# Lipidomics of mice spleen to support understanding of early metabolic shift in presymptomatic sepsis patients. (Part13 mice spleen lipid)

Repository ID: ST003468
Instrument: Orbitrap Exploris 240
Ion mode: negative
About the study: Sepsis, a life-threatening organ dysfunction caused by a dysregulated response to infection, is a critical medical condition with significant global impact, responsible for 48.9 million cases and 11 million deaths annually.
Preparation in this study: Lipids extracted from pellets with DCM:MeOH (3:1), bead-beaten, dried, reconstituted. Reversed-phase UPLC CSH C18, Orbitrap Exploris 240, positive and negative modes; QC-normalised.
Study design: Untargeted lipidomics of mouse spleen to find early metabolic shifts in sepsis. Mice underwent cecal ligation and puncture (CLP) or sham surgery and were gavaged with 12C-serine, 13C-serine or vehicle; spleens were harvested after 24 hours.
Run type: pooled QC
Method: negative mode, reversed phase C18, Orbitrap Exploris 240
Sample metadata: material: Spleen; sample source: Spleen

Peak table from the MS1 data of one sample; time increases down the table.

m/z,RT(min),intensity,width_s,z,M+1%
758.026,2.98,3.1e5,3,-,-
699.050,2.98,2.9e5,3,-,-
655.068,2.99,1.6e6,6,1,66
700.125,2.99,4.3e5,3,-,-
372.901,2.99,3.2e5,16,-,-
752.044,2.99,2.9e5,3,-,-
794.029,3.00,6.0e5,10,-,-
796.027,3.01,4.8e5,10,-,-
991.419,3.01,4.7e5,3,-,-
767.154,3.01,4.4e5,8,-,-
783.038,3.01,2.5e5,5,1,65
992.421,3.02,6.0e5,3,1,60
859.109,3.02,3.2e5,3,-,-
713.066,3.02,2.8e5,3,-,-
522.137,3.02,2.7e5,5,-,-
631.078,3.03,1.1e6,5,1,41
518.142,3.03,7.6e5,5,-,-
520.139,3.03,6.3e5,4,-,-
473.270,3.03,6.0e5,3,-,-
935.357,3.03,5.3e5,6,1,81
482.166,3.04,2.5e6,3,1,24
505.051,3.04,1.7e6,5,-,-
791.123,3.04,1.1e6,4,1,67
492.195,3.04,7.1e5,3,1,25
954.281,3.04,5.0e5,5,1,78
440.889,3.04,3.5e5,17,-,-
502.223,3.04,3.4e5,3,-,-
384.161,3.04,3.4e5,6,1,29
964.310,3.04,3.1e5,4,1,84
505.172,3.04,2.6e5,3,-,-
486.160,3.04,2.5e5,3,-,-
356.165,3.04,2.5e5,3,-,-
506.052,3.05,9.6e5,5,-,-
431.032,3.05,9.6e5,4,1,43
299.026,3.05,9.2e5,6,-,-
507.049,3.05,6.1e5,5,1,33
355.158,3.05,6.1e5,4,-,-
418.071,3.05,5.1e5,5,-,-
421.226,3.05,3.3e5,4,-,-
282.995,3.05,2.5e5,5,-,-
